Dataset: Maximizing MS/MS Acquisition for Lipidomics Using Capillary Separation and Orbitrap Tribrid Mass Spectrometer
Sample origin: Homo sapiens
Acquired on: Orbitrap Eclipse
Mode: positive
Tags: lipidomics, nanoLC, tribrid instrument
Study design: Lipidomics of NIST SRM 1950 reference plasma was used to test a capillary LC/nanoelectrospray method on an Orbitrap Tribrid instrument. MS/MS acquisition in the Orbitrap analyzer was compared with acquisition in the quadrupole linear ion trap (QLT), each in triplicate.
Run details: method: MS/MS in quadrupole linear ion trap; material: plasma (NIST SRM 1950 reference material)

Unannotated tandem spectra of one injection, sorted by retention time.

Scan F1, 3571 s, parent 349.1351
57.0140 [17.3%]
58.9950 [4.1%]
70.9981 [4.5%]
85.0831 [6.4%]
95.0600 [8.8%]
96.9370 [7.2%]
99.0050 [9.6%]
113.9950 [7.9%]
119.1260 [5.9%]
123.0411 [9.2%]
125.0601 [4.8%]
133.1021 [4.0%]
139.1700 [3.5%]
141.1080 [3.0%]
147.0101 [100.0%]
148.9430 [20.6%]
152.9760 [4.0%]
171.1930 [3.2%]
188.9250 [3.6%]
200.1980 [4.9%]
209.1270 [5.7%]
215.2750 [3.6%]
219.1011 [3.4%]
226.9911 [6.0%]
229.0030 [28.3%]
232.8750 [9.3%]
236.8900 [6.2%]
249.0050 [3.9%]
249.8081 [4.3%]
268.0800 [5.6%]
271.0530 [4.8%]
271.8780 [5.5%]
275.1051 [3.3%]
302.1390 [4.1%]
330.9860 [4.3%]
331.3000 [4.4%]

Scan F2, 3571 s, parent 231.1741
54.9911 [16.1%]
56.9420 [39.6%]
66.9861 [25.6%]
68.9810 [32.9%]
70.9130 [20.7%]
72.8910 [19.9%]
81.0671 [56.1%]
83.1020 [22.7%]
85.9150 [16.3%]
93.0900 [18.1%]
97.0640 [74.3%]
100.9020 [20.0%]
104.9741 [17.2%]
107.1250 [20.0%]
108.0020 [12.9%]
109.0100 [40.1%]
118.9310 [17.2%]
121.0521 [81.9%]
122.9560 [25.7%]
133.0061 [24.7%]
135.1550 [22.4%]
139.0141 [14.9%]
143.0700 [27.4%]
148.9960 [42.1%]
157.1480 [58.9%]
159.1050 [37.1%]
161.0420 [16.6%]
173.0240 [48.5%]
175.1140 [100.0%]
185.1030 [37.8%]
187.1140 [24.6%]
188.9380 [40.5%]
194.8980 [19.8%]
203.1210 [46.6%]
213.1450 [58.6%]
214.2250 [24.2%]

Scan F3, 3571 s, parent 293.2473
42.9790 [2.2%]
56.9380 [8.8%]
59.0440 [10.6%]
81.0151 [4.9%]
94.8690 [3.1%]
96.9961 [3.7%]
100.0410 [2.2%]
101.0031 [100.0%]
109.0970 [6.6%]
110.9810 [4.4%]
123.1020 [12.9%]
130.9380 [2.8%]
133.0350 [2.9%]
135.0000 [4.2%]
139.0310 [2.5%]
143.0731 [3.7%]
145.1231 [4.0%]
148.9160 [10.0%]
152.9051 [3.7%]
180.9421 [2.0%]
186.8940 [2.1%]
193.2401 [2.3%]
197.0761 [2.5%]
199.0491 [2.4%]
201.8570 [2.1%]
204.9410 [6.5%]
209.2030 [4.2%]
219.1330 [7.2%]
229.1701 [3.9%]
230.9610 [3.5%]
234.9690 [4.0%]
237.0140 [8.1%]
251.1170 [2.6%]
257.2251 [4.3%]
264.8921 [3.0%]
275.2281 [7.3%]

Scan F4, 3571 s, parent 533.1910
72.9410 [18.5%]
74.0100 [11.0%]
90.9950 [22.0%]
148.9451 [60.4%]
150.0220 [10.6%]
166.9130 [42.3%]
202.9990 [10.1%]
206.8460 [9.5%]
221.0611 [62.5%]
222.1960 [24.1%]
224.9070 [28.5%]
225.2220 [21.9%]
226.1461 [40.5%]
227.0061 [32.6%]
238.9940 [100.0%]
240.1100 [16.3%]
240.8210 [24.6%]
241.1990 [48.7%]
283.3141 [9.9%]
295.0340 [14.7%]
298.0171 [10.9%]
299.0380 [34.1%]
300.1440 [14.2%]
301.0641 [29.5%]
313.8321 [15.5%]
327.3370 [9.6%]
356.8660 [9.6%]
385.2851 [10.9%]
389.0991 [13.9%]
403.9821 [10.3%]
471.3830 [13.9%]
472.8460 [12.1%]
473.1880 [9.9%]
504.3511 [17.6%]
507.0580 [11.4%]
518.2991 [10.0%]

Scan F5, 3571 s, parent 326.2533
56.9520 [34.7%]
59.0440 [100.0%]
70.9171 [13.1%]
80.9350 [5.8%]
83.0470 [8.3%]
84.0470 [6.0%]
85.1060 [21.0%]
88.0680 [24.7%]
89.0821 [20.7%]
95.0611 [7.0%]
97.0911 [10.6%]
98.9330 [6.1%]
103.0280 [7.2%]
108.9430 [8.6%]
115.0231 [5.8%]
116.9431 [12.5%]
120.9510 [16.1%]
134.9960 [6.7%]
147.1470 [9.6%]
158.9211 [4.4%]
165.0391 [18.8%]
175.0660 [4.6%]
177.1450 [10.3%]
180.1260 [4.8%]
183.0361 [39.4%]
189.0430 [4.3%]
205.0161 [8.8%]
210.0521 [5.4%]
213.9531 [4.5%]
217.2750 [6.3%]
224.8840 [7.6%]
241.8540 [5.4%]
248.2670 [4.6%]
266.7780 [7.2%]
297.0770 [5.1%]
309.0271 [5.8%]

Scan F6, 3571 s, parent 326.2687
56.9941 [6.0%]
59.0731 [3.4%]
66.9600 [5.7%]
77.0820 [1.8%]
81.0971 [1.9%]
83.0040 [1.3%]
85.0180 [1.9%]
94.9941 [5.6%]
99.0551 [100.0%]
105.1271 [1.4%]
107.0220 [2.5%]
111.0570 [1.5%]
113.0550 [1.8%]
117.0391 [3.1%]
120.9820 [1.7%]
135.0761 [1.9%]
136.9890 [3.1%]
145.1471 [1.5%]
153.0341 [13.2%]
171.0741 [4.9%]
174.9350 [13.9%]
215.1891 [2.4%]
225.2200 [1.9%]
227.9960 [3.1%]
229.0691 [6.2%]
233.0231 [26.1%]
250.9730 [9.9%]
253.1500 [1.5%]
254.9700 [2.1%]
256.9910 [1.7%]
269.0751 [1.6%]
271.2071 [2.2%]
281.1211 [3.0%]
283.0440 [1.4%]
285.0661 [3.4%]
309.1580 [3.0%]

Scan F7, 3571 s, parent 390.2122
84.9441 [14.2%]
90.9800 [11.3%]
107.0470 [12.7%]
110.9600 [25.7%]
112.0490 [13.0%]
113.1251 [19.7%]
128.9380 [33.7%]
129.9140 [17.1%]
131.0440 [10.6%]
145.0131 [13.0%]
149.1670 [16.3%]
150.1150 [13.8%]
154.1700 [26.7%]
167.0381 [22.2%]
187.1450 [10.5%]
221.0730 [11.1%]
223.0281 [12.5%]
225.9981 [12.3%]
228.9950 [10.8%]
240.2161 [15.4%]
249.0190 [9.9%]
262.7301 [20.2%]
267.2451 [12.4%]
270.8500 [10.2%]
271.2010 [21.7%]
286.7771 [16.4%]
288.2380 [13.1%]
300.0521 [19.4%]
302.8580 [12.7%]
307.3740 [15.0%]
309.1490 [15.2%]
328.1060 [10.6%]
333.8840 [19.7%]
355.1081 [86.2%]
356.9720 [34.9%]
373.2150 [100.0%]

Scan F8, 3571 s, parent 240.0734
44.9380 [31.2%]
71.0661 [16.0%]
71.9720 [11.4%]
72.9530 [36.1%]
73.9461 [21.4%]
87.9560 [10.8%]
89.0660 [13.9%]
90.0870 [9.8%]
91.1210 [56.1%]
92.0150 [16.9%]
98.9560 [8.1%]
103.0490 [16.0%]
109.0360 [25.5%]
110.9200 [6.4%]
112.0550 [6.5%]
114.1130 [7.2%]
124.0380 [15.4%]
126.0630 [8.0%]
132.9640 [7.9%]
138.1290 [12.6%]
140.0840 [19.6%]
149.1220 [7.2%]
154.1100 [11.1%]
158.0380 [16.7%]
162.9631 [6.1%]
163.9930 [12.7%]
167.9561 [7.3%]
179.8250 [11.2%]
180.9760 [13.3%]
194.0770 [16.4%]
195.0640 [15.9%]
197.2530 [11.2%]
204.0901 [8.8%]
205.1180 [11.6%]
212.1310 [8.6%]
222.0470 [100.0%]

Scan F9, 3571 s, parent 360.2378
59.9710 [2.6%]
69.9290 [3.7%]
73.0950 [2.5%]
83.0090 [2.5%]
86.1020 [3.9%]
87.0680 [2.9%]
88.0540 [4.8%]
91.0030 [9.2%]
98.9660 [26.0%]
100.0780 [12.3%]
101.0550 [6.0%]
115.0951 [16.7%]
130.8680 [3.4%]
142.0770 [19.4%]
162.9870 [100.0%]
165.1601 [3.0%]
170.9491 [4.1%]
177.2060 [2.6%]
181.0320 [3.0%]
188.1270 [3.2%]
202.0250 [2.8%]
216.1140 [2.8%]
227.2100 [3.2%]
231.7820 [2.5%]
265.1420 [2.5%]
271.1910 [6.6%]
279.0020 [2.4%]
282.9131 [3.8%]
289.2730 [2.9%]
294.0170 [2.5%]
300.8900 [3.0%]
307.0540 [9.2%]
316.0221 [2.7%]
318.2350 [3.2%]
326.1571 [5.0%]
342.1380 [6.5%]

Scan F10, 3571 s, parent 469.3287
57.0201 [65.3%]
86.0151 [34.7%]
98.1010 [25.8%]
99.9460 [21.2%]
143.0750 [22.4%]
164.9880 [32.1%]
196.0620 [33.8%]
200.8080 [36.7%]
203.0700 [23.1%]
209.9050 [26.1%]
211.0380 [26.1%]
226.9330 [36.4%]
228.0401 [46.3%]
246.7770 [26.8%]
253.3140 [31.1%]
268.1110 [100.0%]
269.2020 [26.0%]
284.8520 [77.1%]
287.3500 [25.2%]
293.9290 [31.0%]
308.9541 [57.9%]
319.3721 [31.0%]
320.8780 [27.4%]
328.3701 [32.2%]
337.2080 [31.4%]
366.7290 [48.2%]
387.8881 [41.5%]
395.1620 [36.8%]
409.6890 [27.4%]
423.1760 [84.9%]
429.9320 [71.3%]
440.9440 [61.6%]
446.8820 [72.4%]
451.1260 [58.9%]
452.1831 [70.5%]
453.3410 [24.5%]

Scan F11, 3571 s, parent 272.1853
56.9870 [99.3%]
58.0051 [81.9%]
59.9680 [27.1%]
69.0481 [33.7%]
70.9440 [54.0%]
81.0861 [33.5%]
83.0940 [48.8%]
88.0301 [36.8%]
95.1210 [20.2%]
97.1341 [38.1%]
109.0781 [47.9%]
111.0990 [100.0%]
122.9781 [81.6%]
125.1121 [71.3%]
128.1531 [30.3%]
141.8390 [30.7%]
143.0931 [24.1%]
144.0820 [19.7%]
145.0480 [25.4%]
153.1481 [80.7%]
162.0900 [22.4%]
167.0180 [26.8%]
177.9990 [24.3%]
181.8271 [23.0%]
186.0440 [19.3%]
186.8130 [21.4%]
190.1750 [31.5%]
196.1051 [19.2%]
197.1020 [33.0%]
198.0580 [33.0%]
210.1930 [22.4%]
212.1851 [42.7%]
216.0211 [28.8%]
225.7430 [22.8%]
226.0830 [28.9%]
236.0100 [28.7%]

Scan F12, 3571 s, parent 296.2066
56.9880 [1.9%]
58.9570 [2.5%]
72.9541 [22.6%]
73.9411 [10.1%]
82.9940 [1.4%]
87.0450 [3.8%]
91.0321 [20.4%]
92.0250 [8.2%]
103.0701 [1.4%]
225.0320 [43.4%]
226.0150 [100.0%]
226.8710 [4.6%]
227.2210 [2.5%]
228.0130 [10.5%]
229.1850 [1.3%]
229.9450 [1.8%]
278.1641 [1.2%]

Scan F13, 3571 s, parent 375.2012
56.9080 [20.5%]
73.0350 [81.2%]
86.9021 [22.7%]
91.0620 [100.0%]
92.0780 [17.1%]
93.0141 [37.9%]
97.0230 [20.7%]
99.0450 [46.5%]
102.1010 [21.6%]
108.1060 [16.7%]
136.8620 [27.3%]
175.8971 [28.7%]
179.1121 [31.4%]
185.1240 [20.5%]
192.8800 [21.0%]
201.0740 [24.5%]
213.2320 [31.6%]
214.0620 [44.9%]
227.0861 [17.8%]
233.1380 [25.9%]
235.0090 [27.4%]
239.9111 [19.0%]
254.0801 [15.9%]
279.2870 [37.0%]
287.2361 [58.6%]
288.8660 [36.7%]
299.3280 [15.7%]
302.8430 [31.2%]
307.2700 [21.0%]
320.9550 [29.6%]
331.3400 [19.5%]
339.4141 [34.2%]
340.3190 [20.6%]
346.9990 [18.9%]
357.1221 [66.0%]
358.9950 [28.4%]

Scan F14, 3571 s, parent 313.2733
54.9360 [23.8%]
55.9580 [6.7%]
56.9651 [33.9%]
68.9640 [11.6%]
71.0641 [31.5%]
72.9590 [5.9%]
79.0210 [4.4%]
81.0060 [25.8%]
81.9820 [7.9%]
85.0900 [6.3%]
91.0980 [100.0%]
92.0431 [45.4%]
93.0620 [31.7%]
95.1050 [8.9%]
97.1031 [13.0%]
99.0601 [6.2%]
100.9590 [6.1%]
105.0931 [9.4%]
111.0490 [9.9%]
121.1340 [44.3%]
129.0640 [8.4%]
139.0891 [79.1%]
148.9651 [64.3%]
149.8400 [19.8%]
151.0080 [20.0%]
158.9871 [4.6%]
161.1131 [7.5%]
173.1201 [5.0%]
185.0390 [21.8%]
203.1420 [66.2%]
225.0200 [21.3%]
226.0170 [25.7%]
226.9870 [22.4%]
253.2620 [4.3%]
255.2191 [5.5%]
297.1360 [12.5%]

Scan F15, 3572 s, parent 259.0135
54.9580 [35.5%]
56.9800 [27.5%]
71.0181 [49.8%]
81.0871 [30.4%]
83.0270 [18.1%]
85.0310 [17.9%]
98.9791 [23.0%]
99.9690 [19.4%]
100.9650 [54.7%]
105.0011 [19.9%]
111.1011 [100.0%]
123.1200 [28.4%]
128.9040 [48.9%]
133.1291 [16.8%]
135.0180 [22.2%]
139.0520 [14.5%]
143.1760 [14.5%]
144.9480 [17.5%]
147.0570 [39.3%]
149.0531 [21.6%]
156.8840 [31.0%]
158.9651 [61.0%]
161.1110 [30.0%]
166.9790 [22.5%]
173.1010 [17.0%]
175.2011 [43.8%]
177.2120 [15.3%]
181.0371 [22.1%]
184.9620 [52.2%]
195.1280 [17.7%]
198.9521 [16.7%]
203.0781 [14.2%]
213.0161 [34.9%]
214.9161 [54.2%]
216.8311 [28.8%]
241.1661 [42.4%]

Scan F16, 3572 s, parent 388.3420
56.9390 [8.7%]
71.0380 [18.8%]
73.0330 [7.7%]
73.9941 [2.1%]
83.1090 [2.1%]
90.9830 [5.2%]
101.0471 [21.3%]
111.0960 [55.4%]
129.0101 [100.0%]
147.0750 [47.5%]
149.0170 [5.7%]
167.0730 [4.1%]
200.0350 [3.3%]
221.0400 [2.6%]
223.9900 [4.0%]
224.9811 [2.8%]
225.9500 [4.1%]
226.2880 [5.8%]
226.8900 [5.4%]
227.1970 [2.4%]
227.9750 [6.3%]
228.9220 [1.8%]
237.1850 [1.6%]
238.7280 [1.6%]
241.1031 [7.7%]
241.8170 [2.8%]
242.1991 [5.1%]
284.0500 [1.6%]
284.9891 [8.2%]
288.0680 [1.7%]
298.0760 [4.8%]
298.9440 [2.0%]
299.8850 [1.8%]
301.8490 [2.1%]
355.0210 [12.1%]
370.1290 [3.2%]

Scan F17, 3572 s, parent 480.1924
64.9230 [17.8%]
91.0370 [16.8%]
110.9851 [21.6%]
127.1491 [17.7%]
140.9550 [23.8%]
149.0560 [16.8%]
150.9311 [33.2%]
166.8450 [47.3%]
169.0691 [30.6%]
193.0110 [15.9%]
212.1940 [15.7%]
220.8360 [17.3%]
221.2800 [20.2%]
222.9651 [77.1%]
224.0681 [23.8%]
224.8950 [27.6%]
226.0730 [28.1%]
227.0340 [39.3%]
228.0411 [22.0%]
240.2781 [33.0%]
240.9401 [48.5%]
242.0791 [17.8%]
283.3021 [19.1%]
297.2631 [56.2%]
299.0381 [72.2%]
301.0421 [69.7%]
303.0510 [100.0%]
307.2401 [18.0%]
315.0641 [20.3%]
370.8351 [24.7%]
373.0961 [63.5%]
384.1121 [26.5%]
400.0951 [15.2%]
411.9961 [32.6%]
413.7410 [16.7%]
416.2730 [17.7%]

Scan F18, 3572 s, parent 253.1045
57.0061 [68.2%]
58.9770 [16.7%]
81.0861 [19.3%]
82.9031 [20.2%]
88.8890 [8.7%]
95.0620 [30.8%]
97.0990 [28.3%]
98.9710 [100.0%]
105.1120 [8.2%]
107.0431 [13.1%]
108.9660 [40.8%]
111.1281 [8.9%]
113.0280 [8.0%]
123.0970 [30.5%]
133.1591 [8.4%]
135.0750 [14.0%]
136.9660 [14.0%]
141.0430 [59.3%]
147.1290 [8.4%]
149.0060 [10.1%]
150.9971 [27.8%]
153.0790 [9.8%]
155.0271 [8.3%]
168.9910 [9.4%]
175.2030 [13.9%]
177.1420 [10.4%]
179.1060 [25.6%]
188.9701 [8.4%]
197.1240 [87.1%]
199.0480 [8.1%]
217.1310 [14.0%]
225.1191 [9.5%]
229.2181 [8.9%]
229.8990 [9.4%]
235.1200 [24.6%]
253.1010 [71.1%]

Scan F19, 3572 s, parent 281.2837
54.9170 [7.3%]
56.9820 [45.8%]
59.0540 [9.1%]
66.9850 [11.1%]
68.9991 [26.1%]
71.0530 [19.8%]
72.9370 [64.5%]
78.9680 [6.7%]
81.0940 [20.9%]
83.0060 [20.7%]
84.9600 [13.9%]
90.9061 [41.2%]
95.1011 [33.3%]
96.9600 [12.1%]
108.9621 [18.6%]
121.1300 [8.8%]
123.0310 [24.3%]
133.0720 [6.6%]
134.9651 [7.7%]
137.0151 [11.0%]
148.9720 [52.0%]
149.9590 [29.6%]
150.9750 [42.8%]
166.8110 [7.5%]
172.9961 [8.3%]
183.1330 [7.2%]
208.0750 [7.2%]
212.9771 [9.8%]
225.1181 [13.4%]
229.0020 [7.3%]
234.9041 [11.0%]
244.9590 [12.1%]
253.0571 [9.2%]
263.0440 [16.5%]
265.1120 [44.8%]
266.9481 [100.0%]

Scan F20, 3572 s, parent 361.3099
56.9320 [28.4%]
71.0060 [28.0%]
86.0560 [30.0%]
87.0710 [11.0%]
97.0181 [22.0%]
98.8950 [19.3%]
100.1080 [13.4%]
101.0470 [18.6%]
104.9930 [37.2%]
109.0401 [14.8%]
115.0450 [12.0%]
124.8651 [13.0%]
129.1151 [100.0%]
136.9790 [25.2%]
163.1520 [32.4%]
164.0030 [27.8%]
185.1330 [94.5%]
187.0040 [12.3%]
189.1851 [17.8%]
193.0560 [14.4%]
199.1961 [16.1%]
200.7760 [14.9%]
206.9710 [15.2%]
215.2540 [31.6%]
217.2760 [23.1%]
223.1451 [22.4%]
245.2800 [17.2%]
253.0640 [14.8%]
255.1650 [14.1%]
273.2490 [15.6%]
291.2401 [12.8%]
299.1181 [14.7%]
303.2340 [16.3%]
327.3240 [11.9%]
329.2040 [11.4%]
342.9321 [20.6%]

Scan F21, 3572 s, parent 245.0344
54.9860 [50.7%]
55.9341 [18.3%]
56.9540 [45.6%]
69.0240 [15.3%]
72.9861 [16.0%]
81.0020 [18.6%]
83.0331 [48.3%]
97.0870 [21.2%]
98.9881 [57.3%]
105.0530 [18.5%]
114.0370 [19.4%]
120.9951 [23.6%]
129.0391 [15.4%]
132.9550 [33.9%]
135.1310 [25.1%]
139.9580 [19.6%]
143.0420 [35.4%]
144.9930 [80.9%]
145.8491 [17.1%]
149.1630 [19.5%]
160.9210 [83.3%]
163.0220 [78.2%]
164.1430 [17.5%]
171.1340 [43.5%]
173.1181 [14.4%]
174.9990 [26.3%]
177.0951 [14.8%]
178.9060 [20.6%]
185.1660 [16.6%]
188.8300 [16.6%]
198.9890 [17.1%]
204.0970 [52.1%]
216.8980 [33.8%]
218.9141 [38.6%]
222.0161 [100.0%]
227.1380 [39.8%]

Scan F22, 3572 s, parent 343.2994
54.9310 [6.9%]
57.0021 [21.2%]
73.0830 [34.7%]
74.9321 [5.2%]
86.1061 [5.6%]
90.9440 [36.5%]
95.1160 [10.5%]
98.9241 [3.4%]
99.8840 [4.5%]
101.0291 [18.9%]
104.9811 [79.4%]
108.8970 [5.3%]
119.0581 [6.0%]
124.0131 [4.6%]
124.9290 [7.2%]
149.1740 [7.3%]
160.9171 [9.3%]
163.0070 [100.0%]
174.9740 [4.2%]
195.1220 [6.3%]
199.0940 [5.8%]
202.1600 [8.9%]
205.1130 [6.0%]
220.0300 [12.3%]
225.1310 [4.4%]
231.1600 [4.9%]
243.1150 [4.4%]
254.8620 [7.3%]
255.2320 [6.8%]
257.1031 [4.3%]
265.0270 [5.9%]
273.3381 [6.3%]
285.0201 [4.3%]
287.1120 [3.5%]
325.3820 [9.4%]
326.8260 [19.0%]

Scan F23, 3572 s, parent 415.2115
56.9300 [1.6%]
65.0351 [5.2%]
72.9561 [33.2%]
86.0090 [1.9%]
89.0480 [1.6%]
91.0161 [51.7%]
102.0801 [4.7%]
118.9081 [54.6%]
134.9080 [1.6%]
137.0690 [1.3%]
148.9560 [4.1%]
159.1581 [3.0%]
191.1860 [1.8%]
193.2120 [1.8%]
203.0900 [1.8%]
206.9800 [1.6%]
213.0590 [3.0%]
214.0841 [3.5%]
215.1330 [3.4%]
220.1591 [1.5%]
225.1920 [1.6%]
254.0760 [1.8%]
256.9190 [1.7%]
271.0200 [1.5%]
318.8351 [1.6%]
326.6680 [3.3%]
327.0000 [3.6%]
344.9080 [100.0%]
346.7150 [1.7%]
352.7510 [2.5%]
354.9820 [2.0%]
368.8040 [4.4%]
369.2740 [2.9%]
369.8010 [5.4%]
385.4250 [2.8%]
397.2760 [3.6%]

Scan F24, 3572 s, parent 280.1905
57.0150 [18.5%]
57.9370 [6.4%]
59.0170 [4.0%]
60.9270 [1.5%]
70.0480 [1.7%]
80.0261 [1.0%]
83.0830 [3.8%]
87.0470 [1.8%]
88.1230 [2.6%]
97.0111 [1.2%]
101.1410 [12.9%]
104.9680 [4.2%]
113.0870 [4.0%]
118.9850 [1.6%]
123.9310 [1.1%]
135.1380 [1.5%]
137.1471 [1.5%]
141.9460 [1.6%]
148.9630 [100.0%]
149.9870 [89.7%]
150.9531 [2.8%]
154.0550 [2.5%]
179.1830 [1.4%]
181.0991 [1.5%]
195.9661 [2.1%]
206.9280 [7.4%]
207.9360 [1.7%]
216.1091 [1.2%]
217.2241 [1.1%]
220.8891 [1.6%]
225.9870 [2.0%]
227.0681 [1.2%]
238.2690 [3.4%]
244.8451 [1.0%]
261.9200 [1.9%]
262.2470 [1.7%]

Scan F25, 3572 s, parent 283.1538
54.9470 [10.6%]
56.9281 [2.5%]
68.9451 [1.5%]
71.0771 [1.6%]
83.0950 [1.5%]
85.1130 [1.3%]
88.0650 [35.4%]
97.0631 [1.8%]
111.0750 [1.2%]
142.1051 [100.0%]
210.9540 [1.7%]

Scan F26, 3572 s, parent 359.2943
54.9230 [5.7%]
56.9590 [2.0%]
70.0911 [1.2%]
71.0800 [2.3%]
72.0050 [1.4%]
72.9950 [4.7%]
80.9550 [2.3%]
81.9850 [1.9%]
85.1131 [2.3%]
88.8821 [1.2%]
90.9480 [3.7%]
97.0941 [4.3%]
98.9901 [100.0%]
99.9470 [42.5%]
107.9410 [1.3%]
135.1490 [2.6%]
137.1750 [1.2%]
176.9210 [4.9%]
183.0881 [1.3%]
201.0020 [1.4%]
207.1590 [5.2%]
215.0940 [1.2%]
216.1101 [3.2%]
224.9510 [1.8%]
225.2670 [2.9%]
226.2881 [3.7%]
238.1230 [1.5%]
244.9630 [1.4%]
270.1400 [20.9%]
285.3250 [1.5%]
287.1050 [1.2%]
287.9270 [1.7%]
323.9451 [1.2%]
340.7110 [2.1%]
341.0860 [1.7%]
342.2010 [1.3%]

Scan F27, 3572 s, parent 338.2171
59.0260 [4.5%]
59.9550 [5.5%]
68.9250 [17.5%]
70.9030 [5.7%]
71.9930 [7.1%]
86.9791 [7.9%]
88.0710 [13.9%]
101.0260 [100.0%]
111.0560 [31.2%]
122.9771 [11.5%]
137.9990 [10.4%]
149.9380 [8.6%]
150.9601 [7.2%]
161.9950 [4.7%]
165.0260 [7.9%]
170.9920 [29.9%]
180.9650 [4.5%]
189.2000 [9.6%]
194.9511 [10.0%]
196.9150 [8.0%]
215.1370 [7.7%]
234.1900 [6.2%]
237.0590 [7.8%]
238.8930 [5.2%]
250.1630 [6.7%]
256.0410 [10.0%]
259.1080 [7.5%]
264.2390 [5.6%]
267.1060 [11.9%]
274.7521 [6.3%]
282.1180 [9.8%]
285.1990 [10.9%]
297.9070 [7.3%]
303.2960 [8.7%]
310.0590 [21.0%]
320.0190 [4.8%]

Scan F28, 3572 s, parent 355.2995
56.9200 [3.8%]
58.9210 [2.0%]
70.9790 [4.5%]
73.0381 [70.8%]
74.9741 [1.6%]
82.9261 [1.5%]
85.0400 [2.6%]
87.0530 [1.7%]
88.1240 [1.4%]
91.0490 [63.1%]
95.0851 [2.2%]
97.0090 [1.2%]
109.0200 [1.4%]
113.1340 [1.1%]
123.0490 [1.5%]
124.0560 [1.7%]
134.9040 [1.1%]
142.9071 [1.1%]
177.0741 [1.4%]
188.9790 [1.8%]
201.0190 [2.2%]
203.1591 [1.5%]
269.0171 [12.1%]
285.0130 [100.0%]
299.0100 [1.3%]
303.0031 [1.6%]
312.8841 [1.2%]
319.2821 [1.2%]

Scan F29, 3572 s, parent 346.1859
55.0681 [11.4%]
56.9480 [36.9%]
68.9390 [10.0%]
80.9741 [22.6%]
85.0740 [15.0%]
85.8991 [21.1%]
87.1021 [61.7%]
98.9830 [100.0%]
107.8901 [55.0%]
123.1560 [46.5%]
133.1240 [13.4%]
135.1420 [13.6%]
140.9230 [11.6%]
149.1140 [14.1%]
156.9121 [10.8%]
158.8410 [10.0%]
163.0301 [9.9%]
172.8800 [13.4%]
176.0881 [12.5%]
184.9730 [19.0%]
199.0221 [37.5%]
204.0210 [17.1%]
210.9380 [10.4%]
215.8320 [16.0%]
222.1850 [40.9%]
250.8560 [10.5%]
253.0221 [18.2%]
270.1290 [14.6%]
271.9530 [15.0%]
275.2350 [14.3%]
292.7390 [16.8%]
293.2050 [22.5%]
301.2490 [10.3%]
317.7220 [12.1%]
318.1430 [17.5%]
328.0510 [34.5%]

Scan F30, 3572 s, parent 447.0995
56.9041 [10.0%]
70.9780 [16.5%]
73.0000 [17.7%]
75.1101 [2.7%]
85.1171 [18.8%]
91.0240 [13.5%]
92.9060 [2.8%]
99.1150 [7.4%]
100.0940 [3.7%]
149.0381 [100.0%]
150.9991 [2.3%]
166.9451 [16.2%]
167.9701 [1.9%]
169.0530 [3.3%]
223.0740 [4.0%]
224.9221 [6.2%]
226.2420 [1.5%]
226.9430 [2.6%]
240.9921 [3.9%]
270.0910 [1.2%]
319.1671 [1.5%]
326.9810 [4.6%]
327.3550 [1.8%]
340.9250 [2.1%]
342.9560 [6.4%]
343.2870 [4.0%]
345.0201 [4.0%]
356.9371 [1.5%]
357.8950 [2.4%]
358.9800 [8.0%]
360.1080 [8.5%]
360.6810 [15.7%]
361.0700 [28.5%]
361.6530 [1.4%]
378.9891 [2.3%]
431.0760 [3.5%]

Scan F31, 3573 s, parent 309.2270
56.9200 [10.9%]
58.0460 [2.0%]
58.9941 [50.6%]
59.9430 [12.4%]
68.9270 [4.7%]
73.0840 [2.3%]
87.9810 [3.9%]
101.0740 [100.0%]
106.9090 [3.0%]
113.1151 [3.4%]
113.8951 [3.3%]
115.0771 [3.7%]
120.0360 [3.5%]
120.9830 [3.0%]
122.9590 [3.5%]
123.9580 [1.9%]
125.0361 [1.9%]
129.1731 [2.2%]
130.9530 [5.7%]
140.1600 [1.9%]
148.9931 [5.6%]
157.1191 [2.3%]
158.9820 [3.2%]
175.2020 [4.2%]
177.1590 [6.0%]
180.9251 [2.4%]
194.0720 [2.3%]
207.9100 [2.2%]
225.0391 [2.0%]
232.8490 [3.5%]
249.8400 [3.3%]
256.0790 [4.6%]
263.9190 [3.7%]
265.1750 [11.4%]
275.1360 [3.1%]
292.2360 [3.3%]

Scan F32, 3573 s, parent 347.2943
55.0160 [27.7%]
56.8900 [28.4%]
68.9761 [18.6%]
74.0610 [16.4%]
83.1000 [28.2%]
95.1320 [16.1%]
106.9790 [40.4%]
108.0751 [100.0%]
120.9890 [24.8%]
129.1200 [22.7%]
135.1750 [24.7%]
146.9660 [19.4%]
149.1610 [34.4%]
158.1930 [17.0%]
160.9700 [21.4%]
162.9680 [26.1%]
187.1340 [28.2%]
209.2430 [44.6%]
210.9330 [26.8%]
223.8060 [52.6%]
224.1391 [44.6%]
227.0840 [36.7%]
228.7830 [17.9%]
230.9701 [23.8%]
233.2050 [16.3%]
242.9000 [25.7%]
252.9871 [30.9%]
270.0870 [23.0%]
270.9500 [16.0%]
283.0230 [20.0%]
284.1960 [37.9%]
287.1400 [40.0%]
291.0471 [43.4%]
305.2541 [21.8%]
327.3600 [18.7%]
329.1341 [25.4%]

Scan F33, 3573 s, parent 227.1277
55.0000 [100.0%]
55.9931 [43.7%]
57.0511 [13.6%]
67.0840 [4.5%]
68.9850 [4.1%]
73.0240 [16.2%]
73.9600 [8.6%]
79.0030 [3.8%]
81.0460 [6.5%]
83.0740 [44.1%]
84.0810 [32.8%]
84.9540 [4.4%]
86.8760 [4.3%]
87.9740 [10.8%]
95.0660 [7.4%]
97.0151 [4.2%]
105.0861 [6.8%]
107.0770 [2.6%]
108.0790 [4.4%]
109.0350 [10.1%]
110.0730 [3.1%]
111.1290 [3.3%]
111.9440 [2.8%]
114.0501 [2.5%]
121.1250 [3.5%]
122.9990 [2.7%]
127.0770 [3.3%]
133.0760 [3.2%]
134.0651 [4.3%]
135.8470 [2.1%]
143.8861 [2.6%]
154.1670 [3.2%]
184.9911 [7.1%]
186.0600 [4.9%]
200.2030 [12.6%]
209.9830 [4.2%]

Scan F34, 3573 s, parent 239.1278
44.9171 [33.3%]
54.9300 [7.3%]
57.0020 [15.6%]
59.0031 [9.3%]
69.0220 [8.7%]
71.0190 [4.0%]
73.0571 [29.0%]
80.9761 [15.1%]
83.0720 [6.7%]
88.9540 [36.8%]
90.9400 [68.2%]
95.0370 [12.6%]
97.0560 [10.7%]
105.0031 [35.9%]
106.9850 [4.2%]
109.0770 [12.2%]
111.0671 [5.0%]
123.0601 [11.6%]
127.1021 [4.3%]
128.8550 [3.0%]
133.0330 [15.5%]
134.9681 [3.0%]
141.0110 [5.1%]
147.0610 [4.1%]
148.9611 [3.1%]
151.0840 [6.9%]
155.1080 [3.4%]
161.0431 [4.6%]
163.0600 [16.8%]
165.0950 [8.2%]
166.9300 [3.5%]
169.0250 [6.7%]
178.1121 [3.3%]
178.9730 [4.1%]
210.9910 [7.0%]
221.0491 [100.0%]

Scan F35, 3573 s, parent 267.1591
56.9961 [37.5%]
59.0551 [9.0%]
66.9650 [9.4%]
71.0060 [28.1%]
81.0930 [28.7%]
85.0000 [31.5%]
86.9330 [11.5%]
89.0690 [8.2%]
93.0921 [7.8%]
95.0830 [26.3%]
98.9850 [41.3%]
105.0051 [19.3%]
109.1280 [25.4%]
111.0661 [16.9%]
119.1241 [7.3%]
120.8890 [9.0%]
125.0190 [7.1%]
131.0721 [9.4%]
133.0650 [9.6%]
139.1721 [10.6%]
140.9841 [11.4%]
148.9921 [14.0%]
150.9951 [18.5%]
159.0331 [12.0%]
160.9820 [15.4%]
175.1630 [6.9%]
185.0680 [7.5%]
207.1361 [11.5%]
209.1011 [17.4%]
211.0560 [12.8%]
213.0170 [16.9%]
225.1840 [13.2%]
225.9780 [14.5%]
231.0170 [14.4%]
243.9000 [10.4%]
249.0201 [100.0%]

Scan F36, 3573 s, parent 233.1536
44.9071 [23.5%]
56.8950 [95.2%]
58.9620 [97.1%]
66.9960 [21.8%]
69.0261 [70.1%]
73.0690 [13.4%]
83.1180 [24.0%]
95.0380 [60.7%]
99.9950 [12.4%]
104.9650 [42.3%]
107.0571 [37.7%]
109.0860 [44.1%]
111.0721 [41.5%]
117.0330 [30.0%]
120.9900 [47.1%]
122.9890 [44.5%]
130.9380 [34.6%]
133.1270 [15.2%]
135.0350 [24.2%]
136.9960 [18.9%]
144.8320 [14.1%]
145.1720 [46.1%]
147.0560 [25.5%]
149.0570 [61.1%]
159.0330 [73.6%]
163.0130 [25.9%]
172.9791 [32.9%]
173.8770 [12.8%]
175.2141 [54.1%]
177.1921 [25.9%]
186.9811 [20.6%]
194.8761 [43.6%]
200.9341 [15.0%]
206.0360 [21.9%]
215.1151 [100.0%]
218.8850 [20.5%]

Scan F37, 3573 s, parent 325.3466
54.9081 [19.6%]
56.9280 [100.0%]
58.9831 [20.2%]
66.9430 [21.3%]
68.9750 [47.9%]
71.0300 [48.4%]
80.9841 [20.0%]
82.9870 [55.3%]
85.0820 [73.8%]
86.0920 [25.1%]
95.0711 [33.0%]
100.8670 [20.9%]
108.9840 [18.6%]
110.9920 [48.8%]
115.0840 [16.6%]
123.0640 [16.5%]
137.1330 [12.3%]
139.0170 [19.6%]
143.1490 [15.7%]
152.9251 [29.7%]
164.9461 [16.2%]
173.1300 [13.0%]
173.8861 [12.2%]
181.0370 [17.1%]
184.9810 [12.1%]
186.9920 [11.5%]
189.1400 [12.1%]
202.9511 [10.5%]
214.9820 [10.8%]
223.0810 [22.1%]
248.9541 [11.0%]
268.0031 [17.0%]
269.1371 [22.4%]
282.9680 [12.4%]
302.2831 [13.6%]
307.2870 [28.0%]

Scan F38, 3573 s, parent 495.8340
64.8890 [31.5%]
90.9411 [16.6%]
175.0710 [17.4%]
223.1950 [14.8%]
230.9441 [18.3%]
253.2131 [18.6%]
262.9581 [20.2%]
272.9940 [32.8%]
281.1100 [16.4%]
293.0081 [19.0%]
317.6650 [14.9%]
329.9960 [15.7%]
334.9660 [21.8%]
339.3420 [14.2%]
356.0290 [36.4%]
360.6800 [21.3%]
379.0560 [14.0%]
380.9030 [21.6%]
381.6831 [34.9%]
382.7271 [21.1%]
388.8200 [22.1%]
396.9640 [21.1%]
397.7861 [15.3%]
403.1200 [14.1%]
408.9481 [28.4%]
414.7620 [22.4%]
420.8550 [23.6%]
433.1350 [21.9%]
438.7620 [20.8%]
440.6660 [28.1%]
441.9621 [14.3%]
447.0570 [31.3%]
460.5130 [30.2%]
462.8000 [27.4%]
478.8401 [100.0%]
479.4390 [26.8%]

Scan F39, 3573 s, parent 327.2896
54.9990 [2.0%]
56.9301 [6.0%]
58.9691 [5.0%]
66.9721 [3.7%]
71.0840 [1.5%]
85.0330 [4.9%]
89.0050 [3.2%]
95.0011 [7.0%]
99.0041 [100.0%]
111.0550 [3.3%]
112.9661 [2.3%]
127.0901 [1.6%]
128.8780 [1.6%]
131.1400 [1.5%]
142.9640 [3.6%]
152.0290 [4.3%]
153.0700 [18.9%]
161.0780 [1.6%]
164.1791 [2.0%]
169.0920 [2.8%]
171.1571 [4.5%]
174.9190 [11.8%]
183.1660 [1.4%]
215.0730 [4.7%]
225.1100 [2.0%]
226.9521 [2.1%]
228.0281 [7.8%]
228.8150 [2.4%]
229.1790 [5.5%]
231.1910 [1.4%]
232.9990 [30.9%]
251.0950 [22.0%]
253.1520 [2.0%]
273.2541 [1.8%]
285.7420 [1.5%]
309.0390 [7.9%]

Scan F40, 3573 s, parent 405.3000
57.0781 [47.2%]
71.0630 [100.0%]
101.8911 [23.5%]
109.0940 [16.4%]
136.9200 [17.3%]
149.0550 [92.4%]
150.1041 [27.2%]
151.0260 [21.8%]
169.1170 [22.0%]
202.8890 [24.3%]
212.0450 [15.3%]
221.9330 [20.9%]
223.1391 [30.2%]
223.9100 [47.2%]
224.7870 [16.9%]
225.1280 [43.9%]
226.1010 [81.4%]
227.0491 [86.8%]
228.0580 [91.3%]
239.0530 [37.5%]
240.1241 [41.4%]
241.0630 [57.1%]
241.9021 [40.1%]
284.2960 [14.5%]
286.2630 [15.3%]
296.9290 [31.8%]
298.0740 [61.9%]
298.9550 [45.4%]
300.0800 [43.1%]
300.9231 [32.5%]
315.0710 [20.7%]
331.8290 [28.7%]
346.9711 [23.7%]
369.4151 [24.6%]
386.8411 [22.0%]
387.3900 [28.1%]
